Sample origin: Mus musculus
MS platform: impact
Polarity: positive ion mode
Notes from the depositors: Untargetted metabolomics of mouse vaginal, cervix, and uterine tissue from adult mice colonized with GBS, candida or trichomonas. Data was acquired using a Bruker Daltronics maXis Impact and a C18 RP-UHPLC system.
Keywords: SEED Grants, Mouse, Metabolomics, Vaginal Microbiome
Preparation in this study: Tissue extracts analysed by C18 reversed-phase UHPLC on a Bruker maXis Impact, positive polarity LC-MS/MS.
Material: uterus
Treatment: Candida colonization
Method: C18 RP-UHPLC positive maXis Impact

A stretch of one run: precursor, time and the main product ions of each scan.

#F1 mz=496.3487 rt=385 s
mz 496.3485 h 18 / mz 478.3372 h 4 / mz 313.2788 h 5 / mz 258.1138 h 3 / mz 185.0793 h 6 / mz 184.0760 h 100 / mz 125.0015 h 6 / mz 104.1086 h 24 / mz 86.0981 h 5

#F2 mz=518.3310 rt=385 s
mz 518.3316 h 16 / mz 478.3372 h 4 / mz 461.2624 h 4 / mz 460.2598 h 23 / mz 459.2560 h 100 / mz 415.2299 h 2 / mz 314.2822 h 5 / mz 313.2787 h 21 / mz 184.0766 h 3 / mz 146.9839 h 15 / mz 105.1114 h 2 / mz 104.1087 h 39 / mz 86.0984 h 5

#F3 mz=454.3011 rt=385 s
mz 314.2826 h 19 / mz 313.2803 h 100 / mz 313.2111 h 5 / mz 283.2890 h 8 / mz 282.2842 h 20 / mz 184.0766 h 6 / mz 155.0126 h 5 / mz 140.0712 h 6 / mz 125.0036 h 6 / mz 104.1089 h 6

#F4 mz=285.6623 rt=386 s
mz 258.0453 h 7 / mz 228.9824 h 15 / mz 217.9895 h 8 / mz 216.9811 h 28 / mz 210.9728 h 7 / mz 198.9708 h 26 / mz 190.9692 h 12 / mz 184.0758 h 100 / mz 180.9608 h 15 / mz 172.9550 h 14 / mz 162.9478 h 6 / mz 154.9443 h 16 / mz 149.0154 h 16 / mz 139.0316 h 8 / mz 136.9341 h 15 / mz 131.0045 h 17 / mz 125.0020 h 21 / mz 118.9228 h 7 / mz 112.9938 h 20 / mz 105.1153 h 6 / mz 104.1082 h 44 / mz 86.0978 h 10

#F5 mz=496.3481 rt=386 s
mz 496.3485 h 15 / mz 478.3370 h 3 / mz 313.2790 h 5 / mz 258.1138 h 3 / mz 185.0790 h 6 / mz 184.0760 h 100 / mz 125.0015 h 7 / mz 104.1086 h 25 / mz 86.0980 h 5

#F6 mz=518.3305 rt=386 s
mz 518.3304 h 15 / mz 478.3361 h 4 / mz 461.2613 h 4 / mz 460.2593 h 27 / mz 459.2557 h 100 / mz 415.2318 h 2 / mz 314.2808 h 5 / mz 313.2790 h 22 / mz 184.0759 h 13 / mz 146.9841 h 18 / mz 105.1121 h 2 / mz 104.1084 h 41 / mz 86.0980 h 7

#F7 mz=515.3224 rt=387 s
mz 515.3292 h 2 / mz 485.7852 h 3 / mz 478.3371 h 4 / mz 460.2587 h 13 / mz 459.2559 h 100 / mz 314.2846 h 3 / mz 313.2782 h 20 / mz 240.1027 h 2 / mz 184.0772 h 4 / mz 164.9952 h 3 / mz 146.9839 h 20 / mz 104.1089 h 34 / mz 86.0983 h 5

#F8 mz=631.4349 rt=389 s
mz 595.4108 h 3 / mz 371.2159 h 6 / mz 355.2086 h 2 / mz 354.2093 h 20 / mz 353.2054 h 100 / mz 337.2000 h 3 / mz 336.1976 h 17 / mz 335.1947 h 97 / mz 318.1897 h 3 / mz 317.1843 h 13

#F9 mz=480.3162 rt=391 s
mz 341.3008 h 2 / mz 340.2971 h 29 / mz 339.2948 h 100 / mz 309.3026 h 6 / mz 308.2999 h 17 / mz 265.2531 h 5 / mz 247.2474 h 3 / mz 216.0664 h 3 / mz 184.0755 h 5 / mz 173.0217 h 2 / mz 155.0132 h 4 / mz 135.1177 h 2 / mz 121.1017 h 4 / mz 104.1083 h 3 / mz 97.1014 h 3 / mz 95.0868 h 2 / mz 83.0875 h 3

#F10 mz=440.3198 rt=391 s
mz 438.3044 h 10 / mz 420.2913 h 5 / mz 365.2672 h 4 / mz 364.2669 h 7 / mz 353.2118 h 2 / mz 335.1971 h 2 / mz 285.3025 h 5 / mz 284.2972 h 21 / mz 268.2953 h 2 / mz 267.2906 h 15 / mz 266.2881 h 100 / mz 184.0753 h 2 / mz 155.0117 h 9 / mz 142.0307 h 5 / mz 98.9839 h 4 / mz 84.0802 h 3

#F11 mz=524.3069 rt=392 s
mz 522.3626 h 14 / mz 504.3513 h 2 / mz 463.2189 h 5 / mz 352.2898 h 8 / mz 341.3057 h 2 / mz 340.2970 h 18 / mz 339.2935 h 53 / mz 265.2559 h 4 / mz 260.0556 h 2 / mz 258.1111 h 2 / mz 185.0785 h 4 / mz 184.0755 h 100 / mz 173.0220 h 7 / mz 155.0130 h 8 / mz 125.0008 h 4 / mz 121.1038 h 3 / mz 104.1073 h 8 / mz 98.9866 h 4 / mz 88.0407 h 3 / mz 86.0981 h 4

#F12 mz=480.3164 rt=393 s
mz 421.2151 h 2 / mz 341.3013 h 3 / mz 340.2986 h 27 / mz 339.2951 h 100 / mz 309.3044 h 3 / mz 308.2995 h 14 / mz 265.2553 h 3 / mz 247.2462 h 2 / mz 184.0759 h 26 / mz 155.0124 h 3 / mz 135.1181 h 3 / mz 125.0012 h 7 / mz 121.1028 h 3 / mz 109.1029 h 3 / mz 104.1092 h 25 / mz 98.9866 h 3 / mz 97.1025 h 2 / mz 95.0873 h 3 / mz 86.0986 h 4

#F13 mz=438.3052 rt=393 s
mz 438.3044 h 9 / mz 420.2941 h 4 / mz 364.2686 h 4 / mz 285.3034 h 5 / mz 284.2990 h 20 / mz 267.2920 h 20 / mz 266.2882 h 100 / mz 155.0133 h 6 / mz 98.9853 h 2 / mz 84.0827 h 3

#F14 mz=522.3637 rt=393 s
mz 522.3647 h 24 / mz 504.3551 h 4 / mz 339.2947 h 10 / mz 258.1128 h 3 / mz 185.0793 h 6 / mz 184.0757 h 100 / mz 125.0010 h 5 / mz 104.1087 h 22 / mz 86.0976 h 4

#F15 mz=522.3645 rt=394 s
mz 522.3647 h 21 / mz 504.3535 h 4 / mz 339.2948 h 6 / mz 258.1133 h 3 / mz 185.0789 h 6 / mz 184.0758 h 100 / mz 125.0014 h 6 / mz 104.1085 h 25 / mz 86.0978 h 4

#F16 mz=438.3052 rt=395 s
mz 438.3036 h 9 / mz 420.2937 h 4 / mz 364.2696 h 6 / mz 359.1961 h 3 / mz 285.3030 h 4 / mz 284.2979 h 21 / mz 267.2919 h 22 / mz 266.2887 h 100 / mz 184.0762 h 4 / mz 155.0123 h 8 / mz 104.1083 h 3 / mz 98.9863 h 2 / mz 84.0824 h 3

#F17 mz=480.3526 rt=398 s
mz 480.3533 h 78 / mz 478.3315 h 3 / mz 340.3009 h 6 / mz 339.2933 h 15 / mz 241.1096 h 5 / mz 240.1024 h 21 / mz 202.1127 h 3 / mz 185.0791 h 8 / mz 184.0756 h 100 / mz 182.0323 h 3 / mz 181.0284 h 33 / mz 166.0630 h 3 / mz 125.0016 h 45 / mz 105.1111 h 6 / mz 104.1083 h 95 / mz 98.9849 h 3 / mz 86.0975 h 18

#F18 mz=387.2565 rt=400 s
mz 387.2552 h 20 / mz 385.1953 h 2 / mz 371.2062 h 2 / mz 294.2822 h 4 / mz 284.2723 h 22 / mz 283.2669 h 100 / mz 150.1142 h 9 / mz 133.1067 h 6 / mz 132.1033 h 86 / mz 114.0927 h 9 / mz 88.0775 h 4

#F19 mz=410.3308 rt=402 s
mz 410.3313 h 100 / mz 133.1079 h 12 / mz 132.1037 h 75 / mz 114.0927 h 6 / mz 88.0796 h 5

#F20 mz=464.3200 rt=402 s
mz 464.3203 h 13 / mz 447.3164 h 3 / mz 446.3099 h 8 / mz 391.2839 h 2 / mz 390.2827 h 7 / mz 311.3186 h 7 / mz 310.3150 h 25 / mz 294.3079 h 2 / mz 293.3058 h 20 / mz 292.3044 h 100 / mz 184.0758 h 3 / mz 155.0114 h 9 / mz 98.9872 h 3

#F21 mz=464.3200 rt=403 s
mz 464.3195 h 13 / mz 446.3214 h 3 / mz 390.2857 h 5 / mz 311.3177 h 6 / mz 310.3150 h 25 / mz 293.3068 h 23 / mz 292.3043 h 100 / mz 184.0756 h 4 / mz 155.0116 h 9 / mz 140.0696 h 4 / mz 98.9858 h 4 / mz 95.0886 h 2

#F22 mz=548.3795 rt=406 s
mz 548.3802 h 23 / mz 530.3714 h 5 / mz 365.3125 h 3 / mz 258.1136 h 4 / mz 230.0715 h 5 / mz 212.0603 h 3 / mz 185.0783 h 5 / mz 184.0755 h 100 / mz 125.0017 h 6 / mz 104.1082 h 23 / mz 86.0984 h 4

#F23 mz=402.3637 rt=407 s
mz 402.3612 h 8 / mz 400.3480 h 69 / mz 377.2062 h 2 / mz 361.2098 h 5 / mz 359.1947 h 8 / mz 342.2772 h 4 / mz 341.2713 h 17 / mz 341.1836 h 3 / mz 284.2707 h 16 / mz 283.2672 h 100 / mz 283.2081 h 2 / mz 239.2391 h 4 / mz 184.0767 h 2 / mz 144.1045 h 14 / mz 95.0878 h 3 / mz 86.0348 h 5 / mz 85.0301 h 78

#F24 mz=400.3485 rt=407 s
mz 400.3484 h 71 / mz 342.2776 h 2 / mz 341.2740 h 18 / mz 284.2685 h 2 / mz 283.2682 h 21 / mz 239.2403 h 5 / mz 144.1036 h 15 / mz 95.0856 h 2 / mz 86.0328 h 5 / mz 85.0300 h 100

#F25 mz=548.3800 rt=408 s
mz 548.3802 h 23 / mz 530.3711 h 3 / mz 365.3096 h 4 / mz 341.3104 h 4 / mz 283.2701 h 3 / mz 258.1155 h 3 / mz 230.0727 h 13 / mz 212.0610 h 9 / mz 208.0007 h 7 / mz 185.0797 h 10 / mz 184.0759 h 100 / mz 150.1129 h 2 / mz 132.1033 h 3 / mz 125.0022 h 7 / mz 120.9666 h 2 / mz 104.1078 h 22 / mz 86.1001 h 4

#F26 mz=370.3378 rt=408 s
mz 370.3423 h 3 / mz 326.3073 h 2 / mz 325.3337 h 22 / mz 324.3303 h 100 / mz 306.3225 h 7 / mz 296.3404 h 2 / mz 283.2842 h 2 / mz 282.2859 h 3 / mz 268.2675 h 6 / mz 256.2676 h 8 / mz 240.2696 h 3 / mz 134.0962 h 2 / mz 95.0870 h 4 / mz 86.0965 h 3

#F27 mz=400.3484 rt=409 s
mz 400.3482 h 62 / mz 342.2757 h 4 / mz 341.2727 h 15 / mz 337.2100 h 3 / mz 284.2692 h 2 / mz 283.2666 h 8 / mz 239.2401 h 5 / mz 144.1035 h 15 / mz 95.0867 h 2 / mz 86.0324 h 5 / mz 85.0302 h 100

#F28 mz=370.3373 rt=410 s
mz 370.3380 h 3 / mz 352.2653 h 3 / mz 329.2556 h 4 / mz 326.3439 h 3 / mz 325.3330 h 20 / mz 324.3314 h 100 / mz 306.3163 h 6 / mz 282.2785 h 6 / mz 268.2695 h 10 / mz 256.2689 h 5 / mz 238.2570 h 3 / mz 175.1381 h 3 / mz 174.1297 h 6 / mz 160.1129 h 3 / mz 157.1012 h 3 / mz 147.1170 h 3 / mz 131.0867 h 4 / mz 122.1007 h 3 / mz 121.0882 h 3 / mz 119.0896 h 3 / mz 105.0706 h 4 / mz 95.0861 h 3

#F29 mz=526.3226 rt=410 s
mz 391.2381 h 3 / mz 354.3049 h 7 / mz 343.3126 h 4 / mz 342.3154 h 30 / mz 341.3105 h 100 / mz 340.2961 h 3 / mz 339.2925 h 9 / mz 285.2803 h 5 / mz 283.2675 h 10 / mz 185.0729 h 4 / mz 184.0763 h 33 / mz 173.0210 h 5 / mz 155.0146 h 4 / mz 123.1199 h 4 / mz 88.0415 h 3 / mz 85.1010 h 3

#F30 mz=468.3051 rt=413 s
mz 468.3055 h 5 / mz 389.3502 h 2 / mz 388.3500 h 13 / mz 285.2741 h 2 / mz 284.2711 h 17 / mz 283.2668 h 51 / mz 232.0690 h 6 / mz 231.0765 h 11 / mz 230.0728 h 100 / mz 214.0568 h 5 / mz 213.0661 h 8 / mz 212.0614 h 83 / mz 151.1179 h 5 / mz 150.1144 h 55 / mz 145.0501 h 2 / mz 133.1073 h 5 / mz 132.1035 h 76 / mz 114.0926 h 4 / mz 85.0303 h 5

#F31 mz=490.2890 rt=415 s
mz 420.1848 h 3 / mz 411.3346 h 19 / mz 410.3299 h 100 / mz 318.3137 h 5 / mz 284.2724 h 5 / mz 283.2676 h 10 / mz 240.1018 h 4 / mz 184.0750 h 8 / mz 171.1136 h 3 / mz 145.1033 h 10 / mz 133.1042 h 5 / mz 132.1030 h 16 / mz 119.0876 h 9

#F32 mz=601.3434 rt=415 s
mz 343.3185 h 4 / mz 342.3134 h 25 / mz 341.3101 h 100 / mz 335.0776 h 3 / mz 267.2719 h 4 / mz 261.0404 h 3 / mz 184.0751 h 4 / mz 173.0214 h 3 / mz 155.0128 h 16 / mz 104.1077 h 2 / mz 98.9861 h 3 / mz 95.0873 h 2

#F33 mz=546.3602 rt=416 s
mz 546.3616 h 39 / mz 488.2935 h 17 / mz 487.2868 h 77 / mz 462.2708 h 7 / mz 461.2701 h 38 / mz 443.2596 h 7 / mz 363.2951 h 3 / mz 342.3135 h 22 / mz 341.3096 h 100 / mz 285.2792 h 4 / mz 240.1009 h 5 / mz 230.0739 h 3 / mz 212.0574 h 5 / mz 208.0014 h 13 / mz 184.0755 h 20 / mz 164.9917 h 4 / mz 146.9837 h 100 / mz 120.9679 h 4 / mz 109.1040 h 4 / mz 104.1094 h 3 / mz 95.0879 h 4 / mz 86.0980 h 9

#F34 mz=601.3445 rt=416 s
mz 598.3900 h 2 / mz 343.3145 h 4 / mz 342.3136 h 25 / mz 341.3105 h 100 / mz 335.0805 h 4 / mz 317.0710 h 2 / mz 267.2723 h 3 / mz 261.0401 h 5 / mz 184.0756 h 7 / mz 173.0223 h 3 / mz 155.0120 h 16 / mz 98.9865 h 5

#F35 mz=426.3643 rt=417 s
mz 426.3647 h 100 / mz 368.2906 h 2 / mz 367.2921 h 10 / mz 325.2406 h 2 / mz 311.2282 h 2 / mz 297.2099 h 2 / mz 266.2597 h 2 / mz 265.2579 h 4 / mz 255.1618 h 3 / mz 184.0776 h 3 / mz 177.1640 h 2 / mz 168.0338 h 3 / mz 149.1339 h 2 / mz 144.1035 h 14 / mz 139.1143 h 2 / mz 135.1180 h 3 / mz 123.1190 h 3 / mz 121.1029 h 4 / mz 109.1025 h 3 / mz 86.0344 h 6 / mz 85.1028 h 2 / mz 85.0299 h 85

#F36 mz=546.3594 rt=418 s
mz 546.3602 h 21 / mz 495.2477 h 6 / mz 488.2880 h 17 / mz 487.2869 h 60 / mz 477.2362 h 6 / mz 462.2788 h 19 / mz 461.2682 h 100 / mz 444.2751 h 7 / mz 443.2597 h 31 / mz 342.3133 h 13 / mz 341.3109 h 95 / mz 230.0712 h 7 / mz 208.0016 h 35 / mz 195.0034 h 9 / mz 189.9892 h 6 / mz 184.0779 h 17 / mz 164.9936 h 9 / mz 146.9827 h 81 / mz 120.9678 h 9 / mz 104.1084 h 6

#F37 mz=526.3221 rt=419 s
mz 524.3792 h 16 / mz 506.3687 h 3 / mz 465.2426 h 4 / mz 354.3064 h 6 / mz 342.3131 h 13 / mz 341.3106 h 50 / mz 258.1123 h 2 / mz 185.0786 h 6 / mz 184.0757 h 100 / mz 173.0234 h 6 / mz 155.0120 h 7 / mz 125.0017 h 4 / mz 104.1088 h 14 / mz 98.9867 h 4 / mz 88.0402 h 4 / mz 86.0983 h 2

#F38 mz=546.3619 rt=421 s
mz 546.3600 h 19 / mz 489.2913 h 4 / mz 488.2914 h 29 / mz 487.2865 h 100 / mz 461.2682 h 10 / mz 342.3172 h 2 / mz 341.3105 h 23 / mz 208.0014 h 3 / mz 184.0754 h 5 / mz 146.9840 h 17 / mz 105.1129 h 3 / mz 104.1083 h 29 / mz 86.0976 h 4

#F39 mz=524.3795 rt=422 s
mz 524.3798 h 22 / mz 506.3687 h 4 / mz 341.3104 h 5 / mz 258.1136 h 3 / mz 185.0790 h 6 / mz 184.0757 h 100 / mz 125.0014 h 6 / mz 104.1084 h 25 / mz 86.0981 h 4

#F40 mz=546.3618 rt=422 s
mz 546.3615 h 19 / mz 506.3673 h 3 / mz 489.2929 h 4 / mz 488.2899 h 29 / mz 487.2869 h 100 / mz 342.3136 h 4 / mz 341.3100 h 18 / mz 184.0763 h 4 / mz 146.9839 h 15 / mz 105.1113 h 2 / mz 104.1084 h 36 / mz 86.0981 h 4

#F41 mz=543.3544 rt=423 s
mz 543.3536 h 4 / mz 513.8182 h 2 / mz 507.3726 h 2 / mz 506.3709 h 6 / mz 488.2907 h 15 / mz 487.2865 h 100 / mz 443.2597 h 2 / mz 342.3144 h 3 / mz 341.3104 h 17 / mz 184.0767 h 3 / mz 146.9837 h 15 / mz 104.1083 h 41 / mz 86.0980 h 5

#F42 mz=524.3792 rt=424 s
mz 524.3793 h 20 / mz 506.3680 h 4 / mz 341.3098 h 5 / mz 258.1131 h 3 / mz 185.0786 h 6 / mz 184.0756 h 100 / mz 125.0012 h 6 / mz 104.1084 h 25 / mz 86.0980 h 5

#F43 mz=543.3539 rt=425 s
mz 543.3563 h 3 / mz 513.8234 h 2 / mz 506.3684 h 3 / mz 488.2907 h 16 / mz 487.2872 h 100 / mz 443.2593 h 3 / mz 342.3124 h 3 / mz 341.3105 h 19 / mz 240.1042 h 3 / mz 184.0760 h 4 / mz 164.9958 h 3 / mz 146.9835 h 17 / mz 104.1081 h 40 / mz 86.0984 h 6

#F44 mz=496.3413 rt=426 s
mz 496.3409 h 14 / mz 455.3217 h 6 / mz 416.3796 h 6 / mz 311.2980 h 5 / mz 298.2859 h 31 / mz 297.2840 h 100 / mz 185.0786 h 5 / mz 184.0755 h 24

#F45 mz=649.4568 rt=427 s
mz 649.4600 h 100 / mz 647.4171 h 3 / mz 646.4208 h 6 / mz 186.0820 h 2 / mz 185.0788 h 5 / mz 184.0758 h 81 / mz 124.9977 h 2

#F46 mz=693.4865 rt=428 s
mz 693.4858 h 100 / mz 511.3772 h 3 / mz 341.3163 h 4 / mz 185.0781 h 3 / mz 184.0757 h 67

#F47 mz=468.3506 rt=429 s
mz 466.3388 h 13 / mz 448.3243 h 5 / mz 392.3001 h 5 / mz 313.3388 h 4 / mz 312.3293 h 21 / mz 296.3279 h 3 / mz 295.3237 h 21 / mz 294.3190 h 100 / mz 173.0267 h 3 / mz 155.0140 h 8 / mz 84.0830 h 3

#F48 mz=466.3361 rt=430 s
mz 466.3372 h 11 / mz 449.3276 h 2 / mz 448.3234 h 6 / mz 392.2986 h 6 / mz 387.2271 h 2 / mz 313.3338 h 7 / mz 312.3307 h 23 / mz 296.3253 h 3 / mz 295.3232 h 25 / mz 294.3191 h 100 / mz 155.0126 h 6 / mz 98.9852 h 3

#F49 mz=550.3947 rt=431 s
mz 550.3946 h 27 / mz 532.3821 h 5 / mz 461.2663 h 2 / mz 367.3250 h 2 / mz 341.3116 h 2 / mz 258.1122 h 3 / mz 185.0787 h 6 / mz 184.0751 h 100 / mz 125.0007 h 4 / mz 104.1082 h 27 / mz 86.0983 h 5

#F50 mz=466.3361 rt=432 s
mz 466.3364 h 13 / mz 448.3252 h 5 / mz 392.2989 h 8 / mz 313.3345 h 4 / mz 312.3309 h 19 / mz 295.3235 h 25 / mz 294.3196 h 100 / mz 155.0119 h 7 / mz 98.9861 h 3 / mz 84.0814 h 2

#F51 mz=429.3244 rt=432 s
mz 429.3254 h 100 / mz 385.3341 h 4 / mz 384.3318 h 20 / mz 369.2082 h 2 / mz 311.2962 h 2 / mz 184.0761 h 5

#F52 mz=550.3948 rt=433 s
mz 550.3904 h 23 / mz 548.3096 h 2 / mz 532.3861 h 7 / mz 479.2489 h 3 / mz 473.3134 h 3 / mz 461.2694 h 9 / mz 367.3285 h 5 / mz 341.3085 h 6 / mz 258.1138 h 3 / mz 207.9987 h 3 / mz 185.0782 h 8 / mz 184.0745 h 100 / mz 146.9819 h 3 / mz 125.0012 h 6 / mz 104.1088 h 25

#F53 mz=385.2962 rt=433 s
mz 385.2975 h 100 / mz 338.3434 h 4 / mz 337.2070 h 5 / mz 283.2726 h 5

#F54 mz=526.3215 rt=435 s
mz 524.3800 h 21 / mz 523.3314 h 9 / mz 507.3712 h 4 / mz 506.3644 h 9 / mz 471.2939 h 7 / mz 354.3069 h 8 / mz 343.3131 h 4 / mz 342.3120 h 18 / mz 341.3098 h 86 / mz 258.1134 h 5 / mz 185.0793 h 5 / mz 184.0760 h 100 / mz 173.0223 h 9 / mz 155.0137 h 14 / mz 106.0524 h 5 / mz 104.1090 h 18 / mz 98.9882 h 4 / mz 86.1006 h 5

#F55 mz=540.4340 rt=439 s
mz 540.4333 h 29 / mz 538.4008 h 3 / mz 367.3447 h 3 / mz 366.3383 h 4 / mz 342.3323 h 4 / mz 341.3295 h 23 / mz 340.3257 h 100 / mz 284.2697 h 7 / mz 283.2670 h 25 / mz 184.0758 h 10 / mz 124.1220 h 4 / mz 123.1178 h 15 / mz 102.0916 h 9 / mz 81.0716 h 3

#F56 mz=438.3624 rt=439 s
mz 438.3628 h 100 / mz 367.2028 h 5 / mz 184.0771 h 11 / mz 163.0222 h 5 / mz 132.1028 h 62

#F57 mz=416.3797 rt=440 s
mz 416.3799 h 26 / mz 313.3062 h 2 / mz 312.3025 h 21 / mz 311.2991 h 100 / mz 150.1144 h 8 / mz 133.1068 h 7 / mz 132.1033 h 90 / mz 114.0925 h 9 / mz 88.0775 h 6

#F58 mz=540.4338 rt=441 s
mz 540.4382 h 15 / mz 538.3930 h 32 / mz 355.3274 h 6 / mz 340.3250 h 32 / mz 300.2960 h 5 / mz 283.2686 h 15 / mz 258.1154 h 5 / mz 185.0805 h 6 / mz 184.0751 h 100 / mz 125.0005 h 7 / mz 104.1076 h 17

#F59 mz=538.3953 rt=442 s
mz 538.3983 h 21 / mz 536.4212 h 6 / mz 520.3883 h 5 / mz 506.3769 h 3 / mz 355.3251 h 5 / mz 340.3251 h 8 / mz 283.2713 h 3 / mz 184.0756 h 100 / mz 125.0018 h 5 / mz 109.0999 h 3 / mz 104.1084 h 29 / mz 86.0972 h 4

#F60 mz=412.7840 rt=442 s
mz 410.2509 h 4 / mz 359.2508 h 6 / mz 359.2121 h 3 / mz 357.2362 h 5 / mz 339.2239 h 5 / mz 338.2112 h 5 / mz 337.2107 h 18 / mz 331.2208 h 5 / mz 312.2994 h 7 / mz 311.2982 h 100 / mz 311.2325 h 4 / mz 264.2700 h 4 / mz 184.0742 h 4 / mz 163.0168 h 6 / mz 150.1160 h 7 / mz 132.1036 h 68 / mz 125.0032 h 5 / mz 114.0924 h 10 / mz 88.0781 h 9 / mz 86.0985 h 4

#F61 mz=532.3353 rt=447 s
mz 532.3354 h 36 / mz 408.3487 h 9 / mz 313.3074 h 4 / mz 312.3020 h 30 / mz 311.2991 h 100 / mz 222.0446 h 3 / mz 184.0735 h 3 / mz 102.0921 h 14

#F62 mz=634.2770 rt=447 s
mz 634.2763 h 37 / mz 512.2914 h 3 / mz 511.2923 h 9 / mz 511.2418 h 2 / mz 510.2918 h 40 / mz 369.3554 h 5 / mz 368.3592 h 15 / mz 312.3028 h 21 / mz 311.2986 h 100 / mz 204.0308 h 14 / mz 184.0749 h 9 / mz 142.9406 h 5

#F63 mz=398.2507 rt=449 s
mz 398.2514 h 100 / mz 396.2351 h 3 / mz 353.3651 h 3 / mz 352.3598 h 16 / mz 337.2101 h 5 / mz 331.2111 h 2 / mz 311.3011 h 2 / mz 184.0744 h 3
